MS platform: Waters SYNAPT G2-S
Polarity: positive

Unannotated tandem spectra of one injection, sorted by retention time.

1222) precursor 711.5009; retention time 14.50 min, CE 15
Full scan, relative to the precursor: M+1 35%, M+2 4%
strong (>30%): 239.0044 313.0184 184.0732 355.0663 311.2882 135.0641 192.9811 357.0818
medium (5-30%): 311.2940 653.3658 523.4688 315.0374 252.9853 102.0702 283.2642 325.3078 316.0334 164.9842 313.2727 571.4694 354.0556 312.3006 240.0063 694.5835 565.4860 317.0309 454.3490 325.3173

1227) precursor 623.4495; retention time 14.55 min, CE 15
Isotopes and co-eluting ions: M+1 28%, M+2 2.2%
strong (>30%): 355.0683 207.0308 281.0498 266.9985 313.2726 133.0868 252.9813
medium (5-30%): 340.3564 282.0497 121.0993 341.0157 147.0646 178.9997 356.0708 221.0824 296.3307 253.9847 534.6024 252.9871 183.1384 295.2222 277.2119 314.2810 371.0961 283.2701 193.0194 165.1287 507.2347

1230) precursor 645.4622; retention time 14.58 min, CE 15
strong (>30%): 465.2381 184.0765 283.0240 269.2455
medium (5-30%): 483.2451 645.4663 466.2346 253.9832 283.0158 284.0210 403.2798 109.1024 208.0348 555.4467 252.9865 277.2152 176.9940 627.4058 290.2100 194.9995 484.3670 117.0710 382.0829 184.0705 602.4868 280.2636 145.1033 466.2472

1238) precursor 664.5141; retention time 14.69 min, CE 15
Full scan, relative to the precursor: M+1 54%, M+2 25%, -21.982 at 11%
strong (>30%): 495.2637 311.2932 664.5177 383.1392 400.3230 496.2679 439.2022 551.3243 327.0771 532.4192 440.2068 552.3293 215.0915
medium (5-30%): 608.3870 607.3901 291.1619 384.1429 227.2001 487.2182 533.4241 149.0453 439.1931 328.0800 187.0605 177.0741 263.1316 253.0197 382.3106

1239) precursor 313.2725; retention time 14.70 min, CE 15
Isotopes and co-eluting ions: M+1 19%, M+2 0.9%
strong (>30%): 313.2720
medium (5-30%): 250.9636 283.0356 201.0892 297.0156 102.9698 281.0488 267.0004 192.9812 194.9838 183.0813 271.9762 197.1335 180.0170 166.9227 234.9657 195.0891 212.9792 299.0990 248.1769 122.1080 270.9602 234.1105 269.2234 281.0834 287.2209 190.9957 146.0552

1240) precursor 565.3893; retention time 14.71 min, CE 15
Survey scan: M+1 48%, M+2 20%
strong (>30%): 193.0167
medium (5-30%): 209.0114 194.0171 192.9803 195.0143
weak (<5%): 210.0132 178.9668 211.0267 194.9952 310.3086 193.9817 179.0031 194.9593 282.2761 210.9900 196.9731 191.0014 190.9963 184.0722 133.0143 212.0263 193.0482

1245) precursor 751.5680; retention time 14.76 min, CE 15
strong (>30%): 184.0732
medium (5-30%): 125.0006 609.4828
weak (<5%): 173.1530 610.4811 751.5649 610.4982 311.2916 117.0894 185.0768 115.1137 611.4946 368.3574 481.3853

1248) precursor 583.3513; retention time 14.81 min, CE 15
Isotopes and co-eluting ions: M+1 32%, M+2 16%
strong (>30%): 193.0170
medium (5-30%): 194.0167 209.0111 195.0138
weak (<5%): 211.0286 192.9793 210.0109 176.9858 211.0212 178.9632 179.0016 208.9736 227.0224 211.0108 145.1019 196.0168 149.0441 583.3586 195.0230 210.9880 194.9982 263.1324 191.0011 447.3086 453.3434 291.1631 305.2858 213.0291

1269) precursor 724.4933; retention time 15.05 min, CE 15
strong (>30%): 184.0741 339.3232 177.1101 724.4854 579.5419 133.0847
medium (5-30%): 312.3008 453.3528 338.3103 463.2236 121.1032 194.9959 453.3620 571.2374 311.2974 583.9044 340.3234 311.2907 177.1155 425.3222 341.0563 133.0886 551.4943 102.0672 311.2831 523.4784 707.5985 463.2530

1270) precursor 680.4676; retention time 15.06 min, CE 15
strong (>30%): 133.0847 177.1105 133.0884
medium (5-30%): 102.0689 117.0918 221.1396 680.4734 411.3097 131.0695 386.9663 135.0645 134.0894 341.0139 377.2137 565.3455 429.0811 281.0513 155.0974 674.7832 675.1303 124.0775 409.2832 675.8027 111.0714 355.0732 309.2746 155.1023 221.1441

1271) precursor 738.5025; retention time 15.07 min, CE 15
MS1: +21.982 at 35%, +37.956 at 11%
strong (>30%): 597.4852 598.4868 313.2728
medium (5-30%): 599.4915 184.0727 314.2741
weak (<5%): 328.2652 133.1007 467.3703 314.2804 129.0690 738.4951 117.0707 145.1019 359.2544 173.1306 201.1628 311.2551 107.0865 311.2923 221.0860 109.1017 159.1175 282.2819 597.5170 119.0870 157.1009 368.2866

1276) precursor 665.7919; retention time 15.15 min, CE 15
strong (>30%): 311.2935
medium (5-30%): 312.2964 496.2656 281.0510
weak (<5%): 487.2198 440.2031 552.3256 253.0217 401.3260 495.2625 283.2634 400.3225 521.4488 149.0463 263.1270 286.9866 497.2713 282.0527 328.0830 291.1593 147.0303 286.9926 440.2123 327.0800 650.6351 609.3918 282.2811 454.4508

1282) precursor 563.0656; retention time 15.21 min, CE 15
strong (>30%): 193.0166
medium (5-30%): 133.0860 209.0116 194.0175 177.1122 102.0691 211.0287
weak (<5%): 192.9815 339.2888 179.0017 155.1016 134.0904 117.0907 310.3076 268.9754 282.2792 149.0450 513.3717 267.2683 210.0138 191.0007 179.0990 252.9843 210.0085 457.3158 146.0989 265.1671 544.2551

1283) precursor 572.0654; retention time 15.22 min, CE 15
strong (>30%): 515.3069
medium (5-30%): 516.3110 313.2730 104.1071 193.0137 267.0373 369.3293 207.0333 221.0478 554.4323 219.2086 109.0993 121.1029 146.9805 195.0101 250.9717 145.1033 187.1580 209.0071 516.2434 283.2601 491.7946 245.2297 177.1156 554.4617 255.2350 207.1740 281.0464

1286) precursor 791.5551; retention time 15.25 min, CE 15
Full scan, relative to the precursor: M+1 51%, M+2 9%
strong (>30%): 184.0734 791.5523
medium (5-30%): 133.0857 124.9999 185.0760
weak (<5%): 783.5438 177.1128 102.0684 611.4600 783.0327 783.0502 733.4087 733.4304 650.5244 155.0996 784.0413 117.0896 221.1370 649.5222 117.0933 105.9134 784.0541

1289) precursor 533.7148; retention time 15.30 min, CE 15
strong (>30%): 281.0509
medium (5-30%): 147.0656 326.9666 255.0320 179.0009 282.0506 415.0349 253.0162 207.0304 265.0163 221.0849 282.2785 149.0455 341.0194 326.9579 180.0012
weak (<5%): 223.0646 195.0029 254.0172 265.0233 299.0590 248.9874 327.9686 266.9971 194.9932 148.0676 313.2755 282.2834

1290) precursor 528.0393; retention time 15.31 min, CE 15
strong (>30%): 193.0168 179.0017 198.9744 295.2036 207.0314 235.1685 253.0179 163.1094 105.0693 180.9765 487.4572 194.9958 237.0565 135.1180 270.2502 471.3129 165.9829 490.2625 472.1507 337.1133 425.2715 513.4628 177.1651 393.3169 488.4438 211.1523 258.9207 277.1744

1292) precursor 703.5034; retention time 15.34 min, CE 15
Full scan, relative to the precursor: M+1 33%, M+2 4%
strong (>30%): 133.0863 184.0737 703.4995 177.1122 694.9883
medium (5-30%): 102.0675 117.0907 695.4863 134.0904 695.9927 125.0000 124.0811 131.0721 221.1406 155.0994 327.0776 679.4075 695.5025 282.0542 696.4896 266.9945 283.0469 356.0687 333.1903 357.0664 342.0130 635.3847 341.3412

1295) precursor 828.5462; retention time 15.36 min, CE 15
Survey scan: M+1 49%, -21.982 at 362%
strong (>30%): 828.5459 645.4812 184.0734 769.4725 646.4857
medium (5-30%): 770.4758 647.4886 146.9817 125.0005 623.4993 771.4773
weak (<5%): 337.2726 185.0773 624.4984 489.2406 769.4229 489.2304 771.4426 465.2355 644.4703 771.4197 768.4639 624.5147 105.0701 166.0644

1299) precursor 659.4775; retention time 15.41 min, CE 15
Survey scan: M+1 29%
strong (>30%): 495.2635 302.9633 497.3807 439.2042 383.1410 551.3227 133.0871 659.4802 479.1845
medium (5-30%): 327.0757 479.1982 607.3914 498.3832 439.1953 607.3792 124.0811 510.4618 498.3922 480.1982 600.4807 551.3423 421.2470 347.2593 264.2646 480.1878 361.2694 308.2952 177.1105

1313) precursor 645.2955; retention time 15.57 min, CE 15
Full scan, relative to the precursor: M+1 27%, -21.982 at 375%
strong (>30%): 465.2331 286.9894 645.2946
medium (5-30%): 466.2362
weak (<5%): 467.2385 287.9932 283.0177 268.9796 464.2180 265.0077

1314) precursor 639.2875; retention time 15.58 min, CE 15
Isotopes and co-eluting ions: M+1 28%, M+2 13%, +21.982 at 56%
strong (>30%): 639.2889
medium (5-30%): 463.2138 463.2249 286.9900 341.3055
weak (<5%): 459.2233 298.9932 283.0190 481.2305 342.3058 461.2000 438.2040 438.4421 283.2602 622.2787 401.2656 252.9804 621.2679 621.2813 252.9883 120.9650 460.2266 465.2355 437.1909 377.2882 615.6376 520.8870 281.0485

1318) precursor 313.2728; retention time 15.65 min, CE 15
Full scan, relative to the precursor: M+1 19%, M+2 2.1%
strong (>30%): 313.2750
medium (5-30%): 283.2798 172.9137 282.0502 179.0588 155.9124 196.0579 155.0095 103.0752 159.1162 174.0286 243.1749 288.8997 128.8870 158.8893 172.0035 149.0232 154.9042 258.0776 227.9303 231.1482 147.0819 176.9033 237.1214 250.9717 155.0794 227.9567 254.9500

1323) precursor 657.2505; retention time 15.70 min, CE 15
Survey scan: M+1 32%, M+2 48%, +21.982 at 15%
strong (>30%): 390.9913 657.2505 334.9653 479.1868
medium (5-30%): 392.9840 372.9796 210.9309 336.9599 236.9896 392.9944 391.9964 212.9233 310.9463 270.9513 254.9200 374.9823 391.9894 211.9351 481.2036
weak (<5%): 310.9374 228.9424 335.9740 343.1933 266.9542 481.1912 480.1969 282.9497 335.9644

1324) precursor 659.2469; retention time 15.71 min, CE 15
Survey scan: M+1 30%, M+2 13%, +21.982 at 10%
strong (>30%): 479.1840 392.9882 481.2001 659.2403 659.2565 479.1927 336.9601 479.1755 480.1828
medium (5-30%): 136.9306 481.1879 374.9761 343.1932 334.9666 394.9824 238.9866 394.9945 390.9880 482.2042 338.9605 335.9706 392.0000 499.2059 212.9244 343.1875 210.9317 345.2109 192.9542

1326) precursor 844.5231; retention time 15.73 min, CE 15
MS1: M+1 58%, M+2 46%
strong (>30%): 778.5273 844.5187 661.4700 785.4507 719.4581 595.4714
medium (5-30%): 779.5270 662.4816 184.0732 786.4497 663.4990 787.4767 786.4321 595.4544 719.4747 786.4836 779.5459 787.4449 785.4296 596.4688 146.9843 735.4039 673.3254 663.3328 613.8040 573.4813 794.0395 657.6688

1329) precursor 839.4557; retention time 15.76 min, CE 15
strong (>30%): 120.0811 184.0718 217.1365 129.1016 261.1604 758.7594
medium (5-30%): 169.0650 795.4024 655.4848 776.4130 724.8627 825.4554 560.2661 837.9453 826.1417 826.4661 301.1266 630.3758 218.0957 783.4239 567.3110 245.1304 226.1531 110.0721 258.1100 479.1844 384.2147 725.3932

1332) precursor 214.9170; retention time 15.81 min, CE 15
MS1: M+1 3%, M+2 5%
strong (>30%): 136.9345 140.9180 118.9214 130.9884 159.0582 156.8872 133.9279 136.0983 131.0741 131.9294 213.0787 119.0743 112.9010
medium (5-30%): 100.9210 145.0505 117.8974 156.8935 183.0794 140.9896 134.9031 135.0661 171.8682 177.0893 127.8630

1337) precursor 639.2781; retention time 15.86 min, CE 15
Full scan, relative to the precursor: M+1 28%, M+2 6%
strong (>30%): 639.2797 459.2177 136.9309
medium (5-30%): 316.9921 192.9582 373.0215 460.2119 477.2231 280.9713 403.1939 118.9192 192.9528 323.2261 192.9634 431.3943
weak (<5%): 324.2297 219.0155 355.0085 460.2237 294.9886 210.9718 583.2548 584.2567 211.8743 319.8456 459.1228 458.1915 520.2390

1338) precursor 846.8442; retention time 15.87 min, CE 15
strong (>30%): 778.5294 845.0829 803.0686 595.4790 120.0811 778.5470 842.4813
medium (5-30%): 846.8375 789.0072 595.4590 828.6816 184.0717 839.4459 596.4717 382.1683 689.3107 748.6873 467.2414 844.6843 700.3812 779.5359 745.3768 757.3887 781.3704 806.9038 750.3458 722.3762 795.3691

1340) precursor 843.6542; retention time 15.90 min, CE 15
strong (>30%): 810.0802 229.1225 825.0156 535.6349 841.3926 217.1555 109.9851 659.5553 217.1398 217.0561 773.6652 799.3045 465.2400 649.3259 828.6927 120.0816 840.4478 661.4786 342.4222 644.3514 814.2202 830.0240 836.6604 823.2275 745.5887 789.8898 255.1698 785.4719

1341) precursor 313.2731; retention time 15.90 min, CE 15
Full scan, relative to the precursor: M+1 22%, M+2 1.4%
strong (>30%): 112.9015 116.0635 210.9300 235.7805 156.8871 174.8967
medium (5-30%): 158.8907 157.8901 128.8987 152.9013 213.8632 238.8674 101.8676 236.8657 155.9102 160.1379 211.8791 128.8925 224.9113 134.8933 152.9056 128.9499 236.0834 114.9044 170.9153 204.7952 280.8887 140.8630

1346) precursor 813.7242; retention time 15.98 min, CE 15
strong (>30%): 129.1036 810.4007 120.0788 110.0722 183.9768 120.0821 775.8569 790.2824 766.6256 319.7336 780.6967 796.4557 791.0155 808.8922 144.9351 198.1345 737.4025 137.0643 163.8374 789.5955 135.9102 789.5408 147.0792 568.9606 770.4542 811.4205 799.7462 755.0505

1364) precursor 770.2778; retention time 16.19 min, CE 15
strong (>30%): 129.1022 764.5692 742.9492 672.9575 110.0699 186.1215 675.7944 741.5340
medium (5-30%): 718.3925 130.0520 310.1005 647.8037 760.7407 163.1602 725.1526 758.0315 727.7478 578.3331 739.7066 119.1591 131.9887 157.0974 550.7703 131.1333 218.1134 725.5954 324.1465 173.1290

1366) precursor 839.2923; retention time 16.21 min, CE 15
strong (>30%): 129.1035 833.3514 110.0735 816.0021 790.7944 769.2562 736.9669 732.5026 837.2581 837.1407 794.9053 832.8945 778.0963 799.6602 829.7740 833.9412 820.6893 760.8793 803.9567 811.6459 625.7072 810.6533 827.6567 143.1178
medium (5-30%): 789.5535 797.8417 818.5510 715.2443

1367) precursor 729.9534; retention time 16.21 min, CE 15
strong (>30%): 110.0734 129.1020 218.1111 692.2245 130.0493 112.0896 687.3534 722.5107 570.2906 696.3643 601.0875 444.7292 525.2458 718.3442 703.6442 389.1509 110.0698 147.0765 623.0825 672.8451 478.0983 634.2013 285.1265 694.9386 719.5764 523.0388 186.1229 544.1429

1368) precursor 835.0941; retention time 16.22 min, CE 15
strong (>30%): 110.0705 824.6360 756.3880 130.0479 765.8252 129.1037 830.8829 761.3448 817.2565 773.3585 741.9915 822.4185 673.3289 824.2811 793.3714 747.3809 780.1462 831.4344 821.7640 747.1236 772.3886 787.3699 823.1060 790.6517 822.2556 825.8810 468.1963 195.0829

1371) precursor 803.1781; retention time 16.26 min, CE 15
strong (>30%): 713.1757 789.8039 770.1066 659.2521 788.1313 129.1030 667.3369 580.6789 703.3366 786.4186 712.7776 791.3941 700.3478 385.1532 527.6074 783.3999 781.5474 744.1599 137.9459 757.1857 727.6742 541.7850 380.6716 793.3384 462.5544 521.8788 561.3332 800.6525

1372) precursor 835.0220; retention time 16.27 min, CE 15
strong (>30%): 816.9674 829.5414 748.8820 110.0726 707.7006 187.9152 261.8378 780.9061 831.2543 823.9664 830.3066 736.3051 499.7677 804.2867 711.1122 777.7947 693.5363 824.9339 747.1239 723.3589 805.0905 530.2554 755.9846 830.3979 129.0999 607.6580 683.0720 249.1434

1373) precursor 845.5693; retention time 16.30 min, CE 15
strong (>30%): 787.2540 627.9064 682.7974 748.8519 716.6391 643.0802 427.6993 610.2847 782.4253 544.6204 690.3224 772.7772 747.5795 155.0787 824.1957 454.2222 701.3090 827.4115
medium (5-30%): 110.0730 377.1617 783.3692 596.6907 826.4174 785.7370 656.6434 411.2159 569.2817 814.2056

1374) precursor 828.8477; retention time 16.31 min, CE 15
strong (>30%): 810.4223 674.4864 681.2940 694.9755 788.3766 147.0643 694.8350 696.1274 568.8079 272.1244 648.7224 226.1076 738.8403 480.2361 734.3611 298.1971 727.6602 199.0739 245.1702 244.1288 376.1416 748.3386 814.3811 544.2791 685.8635 730.6426 656.2736 722.3286

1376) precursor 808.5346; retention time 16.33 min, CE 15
strong (>30%): 785.4383 699.0072 755.9213 110.0738 766.6270 261.7404 732.3515 803.2330 783.8647
medium (5-30%): 788.0462 799.5396 796.6412 229.1594 103.0029 778.0446 764.3823 635.9656 715.6802 110.0698 783.6200 341.1022 665.3497 743.6532 442.7636 715.0866 362.7209 614.2728 718.4072

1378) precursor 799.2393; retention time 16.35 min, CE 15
strong (>30%): 758.2862 415.2173 691.6237 695.6533 750.8804 715.0641 776.3442 627.3024 678.6667 363.1690 545.2529 127.0507 515.2384 720.8048 786.4158 693.6660 662.0258 470.7417 542.5017 694.0449 748.2557 792.8808 374.7272 705.3681 225.1355 610.9785 740.6132 384.2021

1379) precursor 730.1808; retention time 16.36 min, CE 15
strong (>30%): 602.3218 107.9928 625.2665 354.6797 574.2675 545.2618 130.0486 485.1970 554.5867 707.7794 402.7876 661.8365 717.8615 470.2328 669.8520 606.3508 110.0947 425.0790 457.8498 534.9232 700.7604 423.2286 503.2207 543.2597 705.8550 435.7255 625.6122 644.6629

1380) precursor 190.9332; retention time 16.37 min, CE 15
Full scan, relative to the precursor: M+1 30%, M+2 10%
strong (>30%): 132.9030 152.9032 150.9158 150.9106
medium (5-30%): 146.9150 167.0872 134.8935 175.9222 104.9559 134.9056 102.0480 107.0715 168.9272

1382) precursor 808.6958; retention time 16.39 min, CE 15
strong (>30%): 755.5132 762.6533 735.4633 718.4745 113.9426 159.0252 452.0588 139.8670 805.1167 658.8738 735.5691 425.9743 704.6874 785.4126 312.3792 137.8577 352.3195 101.8641 763.0350 312.6890
medium (5-30%): 670.4597 264.1412 632.8884 727.7902 730.1260 222.1247 484.2743 599.5505

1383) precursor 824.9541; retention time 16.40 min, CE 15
strong (>30%): 778.7515 687.4060 544.7427 712.6912 741.5991 752.3263 768.9302 650.8815 748.7006 441.9461 346.8546 770.8057 787.8287 295.7716 415.8188 640.7618 737.5499 377.3483 462.6797 452.1053 557.5698 657.6267 610.7574 654.8767 697.3145 600.3185 810.6064 198.0613

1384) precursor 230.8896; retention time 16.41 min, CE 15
strong (>30%): 132.9031
medium (5-30%): 128.9423 150.9124 149.9073 190.9282 144.0794 130.9001 148.9086 159.9306 172.9382 129.0681 116.9447 135.1393 168.9215 167.9160 186.0923
weak (<5%): 128.9462 174.0199 172.9315 191.9422 150.1886 111.8953 124.9176 150.1402 204.0947 128.8920 149.9023 167.9851

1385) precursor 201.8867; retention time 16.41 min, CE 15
strong (>30%): 156.8883 195.9171 123.8846 170.0518 146.9352 142.8720

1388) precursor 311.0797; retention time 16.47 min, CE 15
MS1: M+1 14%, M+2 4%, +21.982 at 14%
strong (>30%): 209.8732 210.8717
medium (5-30%): 211.8716 251.8965 224.9126 295.8328 214.8274 214.8360 252.9062 250.8954 128.9094 136.9287 269.8406 183.8331 228.8842 218.8602 249.8273 214.8625 131.0439 171.8613 212.8906 111.8566 132.9049 158.8956 169.8730 192.8692 162.9155 182.8832

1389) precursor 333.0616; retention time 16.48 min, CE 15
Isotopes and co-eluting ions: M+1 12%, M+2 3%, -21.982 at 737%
strong (>30%): 140.9206 233.8368 158.9236 186.8410 255.8522 190.8307 118.9581 244.9635 165.9133 171.8337 190.8400 204.8306 170.8601 216.8358 287.8007 205.8418 295.1598 140.9169 233.9733 238.8948 189.8498 235.1429 240.8719 251.8427 274.8504 292.0244 311.7500 218.9530
